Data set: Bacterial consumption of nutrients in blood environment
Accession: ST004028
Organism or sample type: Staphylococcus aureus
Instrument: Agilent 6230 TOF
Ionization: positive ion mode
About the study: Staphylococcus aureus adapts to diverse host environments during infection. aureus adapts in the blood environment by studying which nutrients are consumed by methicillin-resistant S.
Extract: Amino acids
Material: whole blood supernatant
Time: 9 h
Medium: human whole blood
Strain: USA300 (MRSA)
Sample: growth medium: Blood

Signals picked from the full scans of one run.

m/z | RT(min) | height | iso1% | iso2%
115.087 | 11.87 | 2.8e4 | - | -
171.056 | 11.87 | 2.5e4 | - | -
681.324 | 11.87 | 1.5e4 | 44 | -
301.188 | 11.87 | 1.4e4 | - | -
604.291 | 11.87 | 1.4e4 | 57 | -
520.254 | 11.87 | 1.4e4 | - | -
485.258 | 11.87 | 1.3e4 | - | -
509.260 | 11.87 | 1.2e4 | - | -
427.159 | 11.87 | 1.2e4 | - | -
688.332 | 11.87 | 1.2e4 | - | -
849.408 | 11.87 | 1.1e4 | - | -
612.284 | 11.87 | 1.1e4 | - | -
689.318 | 11.87 | 9.4e3 | - | -
772.371 | 11.87 | 9.4e3 | - | -
818.360 | 11.87 | 8.5e3 | - | -
498.268 | 11.87 | 8.1e3 | - | -
780.368 | 11.87 | 7.8e3 | - | -
605.277 | 11.87 | 7.3e3 | - | -
697.317 | 11.87 | 6.8e3 | - | -
865.395 | 11.87 | 6.6e3 | - | -
517.255 | 11.89 | 1.2e4 | - | -
1003.462 | 11.89 | 1.1e4 | - | -
733.329 | 11.89 | 9.2e3 | 73 | -
1086.489 | 11.90 | 8.9e3 | 72 | -
462.218 | 11.90 | 7.0e3 | - | -
371.246 | 11.90 | 6.8e3 | - | -
150.132 | 11.92 | 3.1e4 | - | -
222.121 | 11.92 | 1.1e4 | - | -
422.301 | 11.92 | 9.0e3 | - | -
360.328 | 11.92 | 6.8e3 | - | -
381.199 | 11.92 | 6.6e3 | - | -
365.184 | 11.94 | 9.7e3 | - | -
408.317 | 11.94 | 8.3e3 | - | -
144.118 | 11.94 | 6.9e3 | - | -
177.146 | 11.95 | 1.1e4 | - | -
222.125 | 11.95 | 7.6e3 | - | -
61.055 | 11.97 | 2.6e4 | - | -
377.178 | 11.97 | 1.1e4 | - | -
225.124 | 11.97 | 9.1e3 | - | -
1010.452 | 11.97 | 8.2e3 | 99 | -
264.195 | 11.97 | 7.7e3 | - | -
1129.496 | 11.97 | 7.6e3 | - | -
679.280 | 11.97 | 7.2e3 | - | -
128.104 | 11.97 | 6.6e3 | - | -
207.059 | 11.99 | 3.5e4 | - | -
611.299 | 11.99 | 3.4e4 | 51 | -
863.425 | 11.99 | 2.4e4 | 45 | -
505.273 | 11.99 | 2.3e4 | 42 | -
331.156 | 11.99 | 2.1e4 | - | -
527.757 | 11.99 | 2.1e4 | - | -
543.231 | 11.99 | 2.0e4 | 38 | -
191.138 | 11.99 | 1.9e4 | - | -
375.146 | 11.99 | 1.7e4 | - | -
619.285 | 11.99 | 1.7e4 | 63 | -
535.247 | 11.99 | 1.6e4 | 62 | -
310.196 | 11.99 | 1.6e4 | - | -
1031.507 | 11.99 | 1.6e4 | 49 | -
524.253 | 11.99 | 1.5e4 | 37 | -
703.328 | 11.99 | 1.4e4 | 55 | -
695.841 | 11.99 | 1.4e4 | 114 | -
353.140 | 11.99 | 1.3e4 | - | -
779.380 | 11.99 | 1.3e4 | 70 | -
595.248 | 11.99 | 1.1e4 | - | -
711.317 | 11.99 | 1.0e4 | - | -
763.326 | 11.99 | 1.0e4 | - | -
585.241 | 11.99 | 9.9e3 | - | -
417.126 | 11.99 | 9.7e3 | - | -
640.285 | 11.99 | 9.4e3 | - | -
787.367 | 11.99 | 8.8e3 | 74 | -
999.429 | 11.99 | 8.6e3 | 60 | -
557.257 | 11.99 | 8.4e3 | - | -
724.321 | 11.99 | 8.4e3 | - | -
879.398 | 11.99 | 8.3e3 | - | -
629.299 | 11.99 | 8.1e3 | - | -
705.292 | 11.99 | 7.9e3 | - | -
495.144 | 11.99 | 7.8e3 | - | -
663.236 | 11.99 | 7.6e3 | - | -
260.172 | 11.99 | 7.4e3 | - | -
965.473 | 11.99 | 7.4e3 | - | -
608.292 | 11.99 | 7.4e3 | - | -
753.301 | 11.99 | 7.4e3 | - | -
677.338 | 11.99 | 7.4e3 | - | -
487.352 | 11.99 | 7.3e3 | - | -
831.318 | 11.99 | 7.3e3 | - | -
732.319 | 11.99 | 7.1e3 | - | -
648.276 | 11.99 | 7.0e3 | - | -
536.270 | 11.99 | 7.0e3 | - | -
808.361 | 11.99 | 7.0e3 | - | -
502.263 | 11.99 | 6.8e3 | - | -
545.243 | 11.99 | 6.7e3 | - | -
605.410 | 11.99 | 6.6e3 | - | -
513.260 | 12.00 | 2.2e4 | 31 | -
499.238 | 12.00 | 2.0e4 | 41 | -
210.119 | 12.00 | 1.8e4 | - | -
477.276 | 12.00 | 1.7e4 | - | -
555.292 | 12.00 | 1.6e4 | - | -
1002.457 | 12.00 | 1.3e4 | 106 | -
347.138 | 12.00 | 1.3e4 | - | -
265.173 | 12.00 | 1.3e4 | - | -
409.192 | 12.00 | 1.3e4 | - | -
56.050 | 12.00 | 1.2e4 | - | -
285.122 | 12.00 | 1.2e4 | - | -
700.318 | 12.00 | 1.2e4 | 50 | -
532.242 | 12.00 | 1.1e4 | - | -
616.289 | 12.00 | 1.1e4 | - | -
521.242 | 12.00 | 8.7e3 | - | -
495.249 | 12.00 | 8.7e3 | - | -
550.237 | 12.00 | 8.2e3 | - | -
205.156 | 12.00 | 7.7e3 | - | -
784.363 | 12.00 | 7.2e3 | - | -
208.053 | 12.02 | 1.9e4 | - | -
114.093 | 12.02 | 1.6e4 | - | -
174.130 | 12.02 | 8.7e3 | - | -
881.367 | 12.02 | 8.1e3 | 67 | -
218.153 | 12.02 | 7.6e3 | - | -
952.391 | 12.02 | 7.5e3 | - | -
718.330 | 12.02 | 7.3e3 | - | -
379.200 | 12.02 | 6.7e3 | - | -
278.216 | 12.04 | 2.5e4 | - | -
55.053 | 12.04 | 1.1e4 | - | -
289.122 | 12.04 | 1.1e4 | - | -
339.197 | 12.04 | 9.1e3 | - | -
991.466 | 12.04 | 9.1e3 | 92 | -
541.252 | 12.04 | 7.9e3 | - | -
279.214 | 12.04 | 7.8e3 | - | -
151.129 | 12.04 | 7.2e3 | - | -
351.188 | 12.04 | 6.8e3 | - | -
172.112 | 12.04 | 6.6e3 | - | -
1042.459 | 12.04 | 6.5e3 | - | -
200.179 | 12.05 | 3.6e4 | - | -
712.410 | 12.05 | 3.1e4 | 43 | -
406.333 | 12.05 | 1.6e4 | - | -
355.273 | 12.05 | 1.3e4 | - | -
166.130 | 12.05 | 1.1e4 | - | -
378.198 | 12.05 | 9.2e3 | - | -
257.134 | 12.05 | 8.5e3 | - | -
287.096 | 12.05 | 8.2e3 | - | -
297.156 | 12.05 | 6.8e3 | - | -
250.182 | 12.07 | 1.6e4 | - | -
422.306 | 12.07 | 1.3e4 | - | -
311.143 | 12.07 | 1.3e4 | - | -
295.207 | 12.07 | 1.2e4 | - | -
408.312 | 12.07 | 9.7e3 | - | -
287.101 | 12.07 | 7.2e3 | - | -
381.203 | 12.07 | 7.2e3 | - | -
336.322 | 12.07 | 7.1e3 | - | -
349.182 | 12.07 | 6.7e3 | - | -
221.119 | 12.09 | 1.0e4 | - | -
196.104 | 12.09 | 9.0e3 | - | -
305.156 | 12.09 | 8.3e3 | - | -
497.256 | 12.09 | 7.4e3 | - | -
189.059 | 12.10 | 2.0e4 | - | -
251.121 | 12.12 | 9.9e3 | - | -
385.295 | 12.12 | 7.7e3 | - | -
61.028 | 12.14 | 3.4e4 | - | -
109.524 | 12.14 | 2.7e4 | - | -
61.054 | 12.14 | 2.4e4 | - | -
182.132 | 12.14 | 1.6e4 | - | -
429.319 | 12.14 | 7.8e3 | - | -
82.999 | 12.15 | 3.6e4 | - | -
118.530 | 12.15 | 3.6e4 | - | -
181.065 | 12.15 | 2.5e4 | - | -
89.010 | 12.15 | 1.7e4 | - | -
118.032 | 12.15 | 1.5e4 | - | -
68.996 | 12.15 | 1.2e4 | - | -
196.100 | 12.15 | 9.9e3 | - | -
487.363 | 12.15 | 7.7e3 | - | -
183.091 | 12.15 | 7.6e3 | - | -
182.989 | 12.17 | 2.7e4 | - | -
108.081 | 12.17 | 2.6e4 | - | -
103.130 | 12.17 | 1.4e4 | - | -
141.961 | 12.17 | 1.4e4 | - | -
295.212 | 12.17 | 1.3e4 | - | -
355.285 | 12.17 | 1.3e4 | - | -
240.032 | 12.17 | 8.5e3 | - | -
97.519 | 12.17 | 7.5e3 | - | -
224.016 | 12.19 | 2.4e4 | - | -
74.033 | 12.19 | 2.1e4 | - | -
200.006 | 12.19 | 2.0e4 | - | -
253.111 | 12.19 | 1.2e4 | - | -
181.992 | 12.19 | 7.4e3 | - | -
241.039 | 12.20 | 2.9e4 | - | -
151.037 | 12.20 | 2.8e4 | - | -
95.046 | 12.20 | 2.8e4 | - | -
123.568 | 12.20 | 2.7e4 | - | -
132.573 | 12.20 | 2.4e4 | - | -
132.535 | 12.20 | 1.7e4 | - | -
104.055 | 12.20 | 1.2e4 | - | -
67.523 | 12.20 | 1.1e4 | - | -
105.997 | 12.20 | 1.0e4 | - | -
199.014 | 12.20 | 9.1e3 | - | -
115.557 | 12.20 | 7.9e3 | - | -
77.508 | 12.20 | 6.9e3 | - | -
132.074 | 12.22 | 3.2e4 | - | -
112.019 | 12.22 | 3.2e4 | - | -
184.988 | 12.22 | 2.8e4 | - | -
126.066 | 12.22 | 2.4e4 | - | -
299.048 | 12.22 | 2.3e4 | - | -
135.515 | 12.22 | 1.2e4 | - | -
301.056 | 12.22 | 1.1e4 | - | -
329.970 | 12.22 | 1.1e4 | - | -
68.021 | 12.22 | 8.6e3 | - | -
226.016 | 12.24 | 3.5e4 | - | -
353.127 | 12.24 | 1.8e4 | - | -
216.087 | 12.24 | 1.4e4 | - | -
228.013 | 12.24 | 1.4e4 | - | -
282.039 | 12.24 | 1.3e4 | - | -
186.988 | 12.24 | 1.2e4 | - | -
149.582 | 12.24 | 1.1e4 | - | -
135.070 | 12.24 | 1.1e4 | - | -
281.001 | 12.24 | 8.8e3 | - | -
199.081 | 12.24 | 8.7e3 | - | -
164.037 | 12.25 | 3.3e4 | 35 | -
285.116 | 12.25 | 1.2e4 | - | -
375.085 | 12.25 | 9.3e3 | - | -
136.014 | 12.25 | 9.1e3 | - | -
172.116 | 12.25 | 8.8e3 | - | -
143.960 | 12.25 | 8.3e3 | - | -
114.054 | 12.25 | 8.2e3 | - | -
126.567 | 12.25 | 7.3e3 | - | -
317.037 | 12.27 | 2.2e4 | - | -
147.001 | 12.27 | 1.6e4 | - | -
391.075 | 12.27 | 1.1e4 | - | -
482.278 | 12.27 | 7.2e3 | - | -
212.084 | 12.27 | 6.9e3 | - | -
200.563 | 12.27 | 6.7e3 | - | -
297.062 | 12.27 | 6.6e3 | - | -
143.119 | 12.29 | 3.3e4 | - | -
221.120 | 12.29 | 1.0e4 | - | -
205.563 | 12.29 | 7.6e3 | - | -
273.164 | 12.29 | 6.8e3 | - | -
129.024 | 12.30 | 2.3e4 | - | -
211.090 | 12.30 | 1.8e4 | - | -
303.030 | 12.30 | 1.4e4 | - | -
194.059 | 12.30 | 1.0e4 | - | -
263.177 | 12.30 | 8.1e3 | - | -
237.106 | 12.30 | 6.7e3 | - | -
298.013 | 12.32 | 3.4e4 | - | -
155.529 | 12.32 | 2.5e4 | - | -
76.029 | 12.32 | 2.5e4 | - | -
232.110 | 12.32 | 2.2e4 | - | -
213.568 | 12.32 | 2.2e4 | - | -
170.063 | 12.32 | 2.1e4 | - | -
74.528 | 12.32 | 2.1e4 | - | -
112.554 | 12.32 | 2.0e4 | - | -
233.110 | 12.32 | 2.0e4 | - | -
316.027 | 12.32 | 2.0e4 | - | -
167.534 | 12.32 | 1.8e4 | - | -
200.049 | 12.32 | 1.7e4 | - | -
126.507 | 12.32 | 1.7e4 | - | -
176.553 | 12.32 | 1.6e4 | - | -
208.561 | 12.32 | 1.3e4 | - | -
276.092 | 12.32 | 1.1e4 | - | -
115.553 | 12.32 | 8.4e3 | - | -
150.518 | 12.32 | 8.1e3 | - | -
374.054 | 12.32 | 6.5e3 | - | -
256.987 | 12.34 | 2.2e4 | - | -
215.095 | 12.34 | 2.0e4 | - | -
76.529 | 12.34 | 1.8e4 | - | -
185.553 | 12.34 | 1.4e4 | - | -
193.557 | 12.34 | 1.3e4 | - | -
300.037 | 12.34 | 1.1e4 | - | -
277.107 | 12.34 | 1.1e4 | - | -
62.023 | 12.34 | 1.1e4 | - | -
293.156 | 12.34 | 8.9e3 | - | -
287.076 | 12.34 | 8.5e3 | - | -
318.137 | 12.34 | 7.8e3 | - | -
301.116 | 12.34 | 7.0e3 | - | -
128.025 | 12.35 | 2.0e4 | - | -
356.054 | 12.35 | 1.1e4 | - | -
305.137 | 12.35 | 1.1e4 | - | -
241.206 | 12.35 | 7.9e3 | - | -
183.088 | 12.35 | 7.2e3 | - | -
165.036 | 12.35 | 6.9e3 | - | -
116.054 | 12.37 | 3.2e4 | - | -
142.069 | 12.37 | 1.1e4 | - | -
255.098 | 12.37 | 8.4e3 | - | -
267.109 | 12.37 | 8.3e3 | - | -
114.055 | 12.37 | 8.2e3 | - | -
196.095 | 12.37 | 8.0e3 | - | -
223.091 | 12.37 | 7.1e3 | - | -
177.091 | 12.39 | 2.5e4 | - | -
182.127 | 12.39 | 1.2e4 | - | -
322.187 | 12.39 | 1.2e4 | - | -
239.108 | 12.39 | 8.0e3 | - | -
150.572 | 12.39 | 7.9e3 | - | -
218.071 | 12.39 | 7.0e3 | - | -
130.004 | 12.40 | 2.0e4 | - | -
188.053 | 12.40 | 1.8e4 | - | -
179.540 | 12.40 | 1.7e4 | - | -
276.155 | 12.40 | 1.3e4 | - | -
302.131 | 12.40 | 1.2e4 | - | -
143.506 | 12.40 | 1.1e4 | - | -
360.032 | 12.40 | 1.0e4 | - | -
355.280 | 12.40 | 8.7e3 | - | -
218.154 | 12.40 | 7.1e3 | - | -
159.075 | 12.40 | 7.1e3 | - | -
61.029 | 12.42 | 3.6e4 | - | -
163.519 | 12.42 | 3.4e4 | - | -
134.059 | 12.42 | 2.7e4 | - | -
175.524 | 12.42 | 2.3e4 | - | -
389.047 | 12.42 | 2.3e4 | - | -
372.031 | 12.42 | 2.1e4 | - | -
288.116 | 12.42 | 1.9e4 | - | -
56.976 | 12.42 | 1.6e4 | - | -
196.555 | 12.42 | 1.4e4 | - | -
373.067 | 12.42 | 1.4e4 | - | -
249.095 | 12.42 | 1.3e4 | - | -
113.982 | 12.42 | 1.3e4 | - | -
286.541 | 12.42 | 1.3e4 | - | -
273.113 | 12.42 | 1.3e4 | - | -
296.976 | 12.42 | 1.3e4 | - | -
266.030 | 12.42 | 1.2e4 | - | -
249.014 | 12.42 | 1.2e4 | - | -
355.017 | 12.42 | 1.0e4 | - | -
319.146 | 12.42 | 9.9e3 | - | -
255.950 | 12.42 | 8.6e3 | - | -
460.965 | 12.42 | 7.7e3 | - | -
339.039 | 12.42 | 7.3e3 | - | -
291.117 | 12.42 | 6.6e3 | - | -
254.075 | 12.42 | 6.6e3 | - | -
204.545 | 12.44 | 3.4e4 | - | -
205.053 | 12.44 | 3.1e4 | - | -
263.088 | 12.44 | 2.9e4 | - | -
134.496 | 12.44 | 2.2e4 | - | -
237.011 | 12.44 | 1.7e4 | - | -
278.033 | 12.44 | 1.6e4 | - | -
266.083 | 12.44 | 1.2e4 | - | -
163.578 | 12.44 | 1.2e4 | - | -
188.191 | 12.44 | 1.2e4 | - | -
207.989 | 12.44 | 1.2e4 | - | -
130.073 | 12.44 | 1.1e4 | - | -
241.091 | 12.44 | 1.1e4 | - | -
305.141 | 12.44 | 1.0e4 | - | -
92.993 | 12.44 | 9.1e3 | - | -
194.986 | 12.44 | 8.5e3 | - | -
228.503 | 12.44 | 7.7e3 | - | -
337.969 | 12.44 | 7.4e3 | - | -
265.033 | 12.44 | 7.2e3 | - | -
217.045 | 12.45 | 3.3e4 | - | -
246.071 | 12.45 | 2.5e4 | - | -
214.921 | 12.45 | 2.1e4 | - | -
114.016 | 12.45 | 1.7e4 | - | -
147.005 | 12.45 | 1.6e4 | - | -
249.098 | 12.45 | 1.4e4 | - | -
149.577 | 12.45 | 1.3e4 | - | -
155.009 | 12.45 | 1.3e4 | - | -
277.101 | 12.45 | 1.1e4 | - | -
93.506 | 12.45 | 1.1e4 | - | -
158.081 | 12.45 | 9.8e3 | - | -
269.526 | 12.45 | 9.1e3 | - | -
152.949 | 12.45 | 8.0e3 | - | -
520.341 | 12.45 | 7.1e3 | - | -
270.040 | 12.45 | 7.0e3 | - | -
395.994 | 12.45 | 6.6e3 | - | -
300.115 | 12.47 | 3.0e4 | - | -
271.102 | 12.47 | 1.8e4 | - | -
196.039 | 12.47 | 1.4e4 | - | -
176.550 | 12.47 | 1.4e4 | - | -
285.113 | 12.47 | 1.2e4 | - | -
257.522 | 12.47 | 1.1e4 | - | -
113.043 | 12.47 | 1.1e4 | - | -
190.983 | 12.47 | 1.1e4 | - | -
377.050 | 12.47 | 9.3e3 | - | -
319.020 | 12.47 | 9.1e3 | - | -
121.555 | 12.47 | 8.9e3 | - | -
133.560 | 12.47 | 7.9e3 | - | -
54.992 | 12.47 | 7.1e3 | - | -
137.068 | 12.49 | 2.2e4 | - | -
232.104 | 12.49 | 1.9e4 | - | -
272.086 | 12.49 | 1.8e4 | - | -
262.107 | 12.49 | 1.8e4 | - | -
159.014 | 12.49 | 1.6e4 | - | -
257.035 | 12.49 | 1.1e4 | - | -
219.059 | 12.49 | 1.1e4 | - | -
388.003 | 12.49 | 7.8e3 | - | -
444.985 | 12.49 | 7.5e3 | - | -
343.010 | 12.49 | 7.0e3 | - | -
160.579 | 12.49 | 6.8e3 | - | -
146.576 | 12.49 | 6.5e3 | - | -
265.181 | 12.50 | 3.3e4 | - | -
252.988 | 12.50 | 2.1e4 | - | -
246.122 | 12.50 | 2.0e4 | - | -
182.989 | 12.50 | 1.1e4 | - | -
301.052 | 12.50 | 8.6e3 | - | -
266.176 | 12.50 | 7.2e3 | - | -
211.079 | 12.52 | 1.8e4 | - | -
112.551 | 12.52 | 1.7e4 | - | -
318.025 | 12.52 | 7.8e3 | - | -
340.956 | 12.52 | 7.3e3 | - | -
177.089 | 12.54 | 2.3e4 | - | -
295.048 | 12.54 | 1.2e4 | - | -
128.951 | 12.54 | 7.3e3 | - | -
360.692 | 12.55 | 1.9e4 | 47 | -
200.037 | 12.57 | 1.4e4 | - | -
296.982 | 12.57 | 1.1e4 | - | -
175.145 | 12.57 | 8.4e3 | - | -
237.008 | 12.59 | 1.4e4 | - | -
176.546 | 12.59 | 1.1e4 | - | -
142.081 | 12.59 | 8.7e3 | - | -
